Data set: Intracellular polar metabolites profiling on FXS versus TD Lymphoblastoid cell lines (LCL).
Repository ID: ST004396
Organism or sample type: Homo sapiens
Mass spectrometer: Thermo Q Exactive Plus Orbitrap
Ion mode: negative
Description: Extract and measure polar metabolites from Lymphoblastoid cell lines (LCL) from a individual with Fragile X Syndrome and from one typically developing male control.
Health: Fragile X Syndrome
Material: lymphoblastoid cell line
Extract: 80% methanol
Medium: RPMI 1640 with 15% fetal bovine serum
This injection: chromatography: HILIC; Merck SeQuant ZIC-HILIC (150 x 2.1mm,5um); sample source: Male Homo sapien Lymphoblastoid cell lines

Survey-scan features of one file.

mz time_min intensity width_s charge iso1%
320.011 5.95 4.6e4 13 - -
74.023 5.98 3.0e5 25 - -
161.082 5.98 1.2e5 59 - -
140.045 5.98 1.2e5 41 - -
135.067 5.98 1.1e5 17 - -
193.072 5.98 8.1e4 23 - -
147.030 5.98 7.9e4 16 - -
156.056 5.98 7.1e4 17 - -
142.040 5.98 6.4e4 17 - -
168.041 5.98 5.7e4 32 - -
139.014 5.98 4.7e4 10 - -
141.066 5.98 4.5e4 13 - -
149.054 5.98 4.4e4 17 - -
112.003 5.98 4.4e4 13 - -
123.030 5.98 4.1e4 13 - -
189.040 6.00 2.6e5 15 - -
165.077 6.00 1.0e5 44 - -
117.020 6.00 1.0e5 10 - -
205.073 6.00 9.2e4 16 - -
159.030 6.00 9.0e4 10 - -
76.987 6.00 7.4e4 22 - -
203.057 6.00 7.3e4 38 - -
169.051 6.00 6.2e4 16 - -
217.073 6.00 5.5e4 15 - -
218.104 6.00 5.4e4 13 - -
143.035 6.00 4.9e4 16 - -
185.046 6.00 4.8e4 9 - -
144.019 6.00 4.3e4 7 - -
172.070 6.00 4.2e4 17 - -
215.023 6.00 4.0e4 10 - -
117.045 6.00 3.9e4 7 - -
149.082 6.00 3.9e4 6 - -
206.046 6.03 8.4e4 87 - -
102.018 6.05 8.0e4 17 - -
138.066 6.08 1.9e5 31 - -
138.030 6.08 1.4e5 49 - -
127.050 6.08 9.7e4 62 - -
151.050 6.08 8.3e4 56 - -
135.019 6.08 7.5e4 49 - -
188.093 6.08 7.4e4 33 - -
97.003 6.08 6.0e4 28 - -
141.030 6.08 5.1e4 29 - -
137.046 6.10 6.5e4 26 - -
89.013 6.10 5.9e4 22 - -
116.927 6.12 2.9e5 10 - -
155.045 6.12 6.5e4 19 - -
243.062 6.15 1.5e5 13 - -
95.060 6.15 4.0e4 28 - -
72.992 6.17 6.6e4 28 - -
157.025 6.17 4.9e4 15 - -
204.913 6.17 4.9e4 52 - -
193.025 6.17 4.8e4 10 - -
94.040 6.17 4.6e4 28 - -
127.075 6.20 1.5e5 28 - -
132.029 6.20 5.5e4 9 - -
167.071 6.20 5.3e4 82 - -
96.959 6.20 4.2e4 12 - -
120.995 6.20 4.0e4 12 - -
143.915 6.22 6.8e4 82 - -
182.963 6.22 3.7e4 15 - -
180.033 6.25 1.4e5 16 - -
159.030 6.25 1.0e5 12 - -
199.073 6.25 8.7e4 16 - -
80.010 6.25 8.0e4 105 - -
232.084 6.25 7.1e4 3 - -
149.054 6.25 5.6e4 9 - -
144.974 6.25 5.4e4 68 - -
108.032 6.25 5.4e4 20 - -
199.097 6.25 4.3e4 33 - -
215.056 6.25 4.1e4 16 - -
194.056 6.25 3.9e4 7 - -
87.019 6.25 3.8e4 7 - -
146.081 6.27 8.0e4 13 - -
143.035 6.27 6.2e4 16 - -
213.089 6.29 2.0e5 77 - -
228.089 6.29 1.3e5 7 - -
211.073 6.29 1.0e5 12 - -
158.071 6.29 9.9e4 22 - -
174.066 6.29 9.0e4 46 - -
218.068 6.29 7.9e4 12 - -
213.078 6.29 7.5e4 12 - -
176.082 6.29 7.1e4 48 - -
218.104 6.29 6.6e4 15 - -
89.013 6.29 6.3e4 16 - -
142.040 6.29 6.3e4 12 - -
185.046 6.29 5.5e4 17 - -
123.030 6.29 5.1e4 13 - -
139.014 6.29 4.3e4 7 - -
240.100 6.29 3.8e4 7 - -
215.093 6.32 7.3e4 20 - -
173.117 6.32 4.8e4 77 - -
312.012 6.32 4.8e4 39 - -
149.035 6.32 4.6e4 19 - -
156.942 6.32 4.6e4 35 - -
140.034 6.34 3.8e4 12 - -
153.030 6.37 9.0e4 48 - -
158.035 6.37 7.0e4 20 - -
97.028 6.37 5.5e4 29 - -
217.073 6.37 5.4e4 15 - -
149.054 6.37 4.8e4 6 - -
142.050 6.37 3.8e4 6 - -
228.932 6.39 1.2e5 35 - -
168.049 6.39 5.8e4 94 - -
188.939 6.39 5.5e4 54 - -
244.906 6.39 5.4e4 29 - -
167.107 6.39 5.0e4 74 - -
101.034 6.39 4.3e4 41 - -
137.023 6.39 4.2e4 43 - -
139.975 6.39 4.1e4 19 - -
162.959 6.41 2.2e5 51 - -
180.957 6.41 9.5e4 41 - -
152.995 6.41 9.0e4 14 - -
173.056 6.41 5.4e4 13 - -
246.930 6.41 5.3e4 35 - -
111.008 6.41 4.1e4 54 - -
187.097 6.44 1.6e5 26 - -
194.905 6.44 1.0e5 67 - -
240.871 6.44 4.7e4 58 - -
151.075 6.44 4.1e4 27 - -
238.870 6.44 3.8e4 42 - -
237.871 6.44 3.7e4 32 - -
140.965 6.46 7.6e4 42 - -
78.958 6.46 4.1e4 13 - -
86.023 6.49 3.3e5 23 - -
94.003 6.49 2.4e5 6 - -
76.003 6.49 2.0e5 6 - -
76.987 6.49 1.5e5 6 - -
160.062 6.49 1.5e5 13 - -
115.014 6.49 1.1e5 6 - -
104.024 6.49 1.1e5 7 - -
167.057 6.49 1.1e5 100 - -
205.073 6.49 9.7e4 23 - -
84.019 6.49 9.2e4 6 - -
97.003 6.49 8.7e4 10 - -
237.089 6.49 8.2e4 3 - -
84.027 6.49 7.1e4 10 - -
168.041 6.49 6.4e4 6 - -
154.061 6.49 5.8e4 44 - -
243.088 6.49 4.2e4 9 - -
153.066 6.49 4.2e4 7 - -
170.046 6.49 4.1e4 6 - -
120.995 6.49 4.1e4 42 - -
238.085 6.49 4.0e4 4 - -
156.110 6.49 4.0e4 20 - -
250.037 6.49 4.0e4 7 - -
184.967 6.51 4.4e4 45 - -
199.133 6.54 5.4e4 56 - -
376.119 6.54 1.5e5 14 1 18
101.060 6.56 3.5e5 14 - -
159.102 6.56 4.7e4 58 - -
256.086 6.56 3.7e4 71 - -
130.086 6.58 3.6e5 14 - -
116.927 6.58 2.5e5 33 - -
152.001 6.58 8.1e4 16 - -
154.946 6.58 7.6e4 51 - -
136.862 6.58 6.1e4 21 - -
252.032 6.58 5.4e4 21 - -
192.087 6.58 5.1e4 10 - -
235.954 6.58 4.2e4 13 - -
139.075 6.58 3.8e4 36 - -
138.066 6.61 2.0e5 6 - -
135.030 6.61 1.0e5 4 - -
139.006 6.61 7.7e4 24 - -
140.985 6.61 5.8e4 32 - -
213.077 6.61 5.6e4 34 - -
119.034 6.61 4.8e4 16 - -
288.022 6.61 4.3e4 12 - -
199.033 6.61 4.0e4 17 - -
172.105 6.61 3.8e4 7 - -
169.097 6.63 2.6e5 21 - -
76.969 6.63 2.2e5 108 - -
96.976 6.63 1.0e5 78 - -
238.128 6.63 7.1e4 20 - -
210.044 6.63 5.7e4 10 - -
157.116 6.63 4.0e4 9 - -
291.094 6.63 3.8e4 10 - -
156.066 6.63 3.7e4 23 - -
251.101 6.63 2.1e5 17 - -
103.998 6.65 2.2e5 114 - -
95.979 6.65 1.6e5 66 - -
132.029 6.65 1.1e5 13 - -
260.013 6.65 6.9e4 13 - -
122.975 6.65 6.8e4 40 - -
136.990 6.65 6.0e4 20 - -
127.039 6.65 5.3e4 75 - -
283.079 6.66 4.0e4 19 - -
138.066 6.68 1.2e5 6 - -
146.965 6.68 1.0e5 33 - -
204.088 6.68 8.8e4 16 - -
133.991 6.68 8.2e4 52 - -
154.048 6.68 8.1e4 14 - -
115.052 6.68 7.1e4 10 - -
125.060 6.68 5.8e4 79 - -
173.957 6.68 5.5e4 19 - -
115.920 6.68 5.0e4 7 - -
170.081 6.68 4.4e4 6 - -
269.099 6.68 6.3e4 13 - -
128.009 6.70 1.8e5 10 - -
105.018 6.70 1.4e5 16 - -
172.046 6.70 1.4e5 20 - -
140.071 6.70 8.4e4 27 - -
266.125 6.70 5.2e4 10 - -
238.031 6.70 4.5e4 10 - -
118.050 6.70 4.0e4 6 - -
149.045 6.73 2.7e5 17 - -
212.039 6.73 7.4e4 21 - -
200.023 6.75 2.1e5 16 - -
202.048 6.75 1.6e5 13 - -
160.062 6.75 9.4e4 19 - -
168.077 6.75 7.8e4 19 - -
142.040 6.75 5.8e4 9 - -
98.035 6.75 5.7e4 7 - -
159.030 6.75 5.6e4 9 - -
199.073 6.75 4.9e4 17 - -
84.019 6.75 4.6e4 11 - -
187.108 6.75 4.6e4 11 - -
195.051 6.75 4.2e4 20 - -
155.035 6.75 3.8e4 6 - -
242.041 6.77 8.9e4 11 - -
212.023 6.77 6.3e4 11 - -
158.035 6.77 5.2e4 7 - -
217.072 6.77 5.1e4 29 - -
142.050 6.77 5.0e4 58 - -
185.046 6.77 4.2e4 17 - -
182.963 6.77 4.2e4 11 - -
107.933 6.77 3.8e4 11 - -
156.110 6.80 4.4e4 33 - -
105.935 6.82 8.5e4 62 - -
155.070 6.82 4.9e4 42 - -
99.925 6.82 3.7e4 6 - -
159.102 6.85 4.9e4 52 - -
199.097 6.85 4.3e4 52 - -
129.018 6.85 4.0e4 33 - -
89.027 6.87 5.2e4 9 - -
169.051 6.87 4.9e4 9 - -
157.116 6.87 4.2e4 12 - -
126.055 6.87 4.1e4 29 - -
118.004 6.87 3.7e4 19 - -
218.104 6.87 3.7e4 6 - -
168.041 6.87 3.7e4 6 - -
96.959 6.89 9.9e4 16 - -
156.942 6.89 5.4e4 27 - -
143.034 6.89 4.1e4 22 - -
130.086 6.92 3.0e5 10 - -
171.995 6.92 9.1e4 13 - -
192.978 6.92 7.3e4 12 - -
99.044 6.92 5.2e4 107 - -
184.967 6.92 4.9e4 26 - -
199.062 6.92 4.6e4 10 - -
140.977 6.92 4.5e4 10 - -
172.105 6.92 4.3e4 22 - -
180.077 6.92 4.3e4 6 - -
204.913 6.92 4.3e4 22 - -
149.035 6.92 4.1e4 10 - -
211.134 6.92 4.0e4 7 - -
139.075 6.92 3.8e4 17 - -
101.060 6.94 3.5e5 53 - -
122.966 6.94 6.9e4 26 - -
140.965 6.94 6.2e4 29 - -
146.060 6.94 5.0e4 46 - -
183.138 6.94 5.0e4 74 - -
188.939 6.94 4.2e4 30 - -
122.019 6.94 3.7e4 17 - -
90.970 6.97 1.6e5 100 - -
180.957 6.97 7.6e4 26 - -
151.039 6.97 3.8e4 16 - -
348.088 6.99 1.4e5 10 - -
94.992 6.99 4.6e4 40 - -
246.930 6.99 3.7e4 22 - -
193.123 7.01 4.3e4 45 - -
107.933 7.01 4.0e4 9 - -
211.073 7.04 6.7e4 19 - -
128.071 7.04 4.0e4 6 - -
201.089 7.04 3.9e4 7 - -
82.040 7.06 3.6e5 25 - -
150.066 7.06 3.5e5 20 - -
138.066 7.06 2.2e5 12 - -
94.003 7.06 2.0e5 9 - -
152.046 7.06 1.7e5 7 - -
76.003 7.06 1.5e5 6 - -
134.071 7.06 1.5e5 7 - -
137.035 7.06 1.3e5 7 - -
135.023 7.06 1.2e5 6 - -
115.014 7.06 1.2e5 6 - -
120.019 7.06 1.2e5 27 - -
84.019 7.06 1.2e5 6 - -
135.055 7.06 1.1e5 19 - -
188.057 7.06 1.1e5 16 - -
146.054 7.06 1.1e5 12 - -
178.061 7.06 1.1e5 17 - -
174.078 7.06 9.7e4 26 - -
203.093 7.06 9.6e4 13 - -
174.066 7.06 8.9e4 9 - -
137.046 7.06 8.8e4 20 - -
104.024 7.06 8.7e4 7 - -
98.035 7.06 8.2e4 7 - -
193.072 7.06 8.1e4 19 - -
76.987 7.06 7.5e4 17 - -
156.056 7.06 7.4e4 16 - -
72.992 7.06 7.3e4 27 - -
159.030 7.06 7.2e4 12 - -
205.073 7.06 7.1e4 19 - -
222.098 7.06 6.7e4 13 - -
135.019 7.06 6.6e4 9 - -
148.062 7.06 6.5e4 16 - -
188.093 7.06 6.0e4 9 - -
154.061 7.06 5.8e4 19 - -
100.998 7.06 5.7e4 4 - -
126.019 7.06 5.3e4 19 - -
126.030 7.06 4.8e4 19 - -
141.030 7.06 4.7e4 32 - -
178.073 7.06 4.6e4 9 - -
218.068 7.06 4.6e4 16 - -
155.045 7.06 4.6e4 7 - -
182.046 7.06 4.5e4 7 - -
180.077 7.06 4.4e4 23 - -
334.992 7.06 4.3e4 16 - -
164.065 7.06 4.1e4 9 - -
217.072 7.06 4.0e4 17 - -
112.003 7.06 3.8e4 7 - -
191.093 7.09 8.3e4 19 - -
243.062 7.09 6.3e4 12 - -
89.013 7.09 5.5e4 19 - -
217.952 7.09 4.7e4 14 - -
132.039 7.09 4.6e4 10 - -
108.032 7.09 3.9e4 7 - -
108.044 7.09 3.7e4 17 - -
322.083 7.11 1.6e5 10 - -
220.007 7.11 1.3e5 16 - -
183.102 7.11 6.3e4 84 - -
315.094 7.11 3.5e5 9 1 19
293.049 7.11 2.1e5 9 1 12
279.053 7.11 1.5e5 8 1 6
242.052 7.13 1.0e5 13 - -
239.004 7.13 5.7e4 15 - -
125.023 7.13 5.5e4 84 - -
83.012 7.13 4.9e4 82 - -
278.057 7.13 4.1e4 9 - -
136.039 7.13 4.0e4 12 - -
87.019 7.13 4.0e4 19 - -
303.058 7.16 2.3e5 9 1 12
123.901 7.16 1.1e5 16 - -
173.092 7.16 9.3e4 12 - -
143.034 7.16 6.4e4 17 - -
133.065 7.16 4.6e4 7 - -
101.034 7.16 4.2e4 26 - -
367.105 7.16 1.3e5 12 - -
74.992 7.18 1.6e5 104 - -
199.073 7.18 9.7e4 19 - -
147.030 7.18 9.0e4 14 - -
162.078 7.18 8.8e4 19 - -
189.002 7.18 8.6e4 10 - -
203.057 7.18 6.7e4 16 - -
94.040 7.18 6.3e4 16 - -
362.103 7.18 6.2e4 10 - -
176.082 7.18 6.0e4 32 - -
90.932 7.18 5.9e4 40 - -
176.057 7.18 5.9e4 19 - -
155.035 7.18 5.4e4 7 - -
122.032 7.18 5.3e4 20 - -
185.046 7.18 4.9e4 7 - -
169.051 7.18 4.6e4 10 - -
187.081 7.18 4.2e4 14 - -
226.109 7.18 4.2e4 4 - -
179.055 7.21 2.1e5 38 - -
166.012 7.21 6.7e4 16 - -
144.110 7.21 6.1e4 104 - -
168.017 7.21 5.2e4 13 - -
157.116 7.21 4.4e4 17 - -
383.115 7.21 4.4e4 12 - -
228.995 7.21 4.1e4 10 - -
335.050 7.21 2.4e5 7 1 9
258.982 7.23 6.3e4 9 - -
260.980 7.23 6.2e4 9 - -
165.004 7.23 5.2e4 9 - -
178.814 7.23 4.5e4 10 - -
255.822 7.23 1.4e5 4 - -
257.819 7.23 1.1e5 5 - -
259.816 7.23 4.4e4 5 - -
211.001 7.25 1.8e5 10 - -
107.036 7.25 6.2e4 10 - -
124.014 7.25 4.4e4 16 - -
224.979 7.26 3.9e4 7 - -
267.025 7.28 4.1e4 9 - -
172.829 7.30 2.4e5 9 - -
168.835 7.30 2.3e5 10 - -
174.828 7.30 1.0e5 12 - -
201.801 7.30 9.6e4 13 - -
97.028 7.30 5.5e4 35 - -
137.096 7.30 4.6e4 65 - -
234.803 7.31 4.1e4 12 - -
283.030 7.33 1.4e5 7 - -
256.003 7.33 1.3e5 8 - -
173.828 7.33 1.3e5 14 - -
319.007 7.33 8.4e4 6 1 11
144.029 7.33 6.0e4 7 - -
193.815 7.33 5.5e4 7 - -
218.033 7.33 5.4e4 10 - -
239.004 7.33 5.0e4 12 - -
229.072 7.33 4.6e4 12 - -
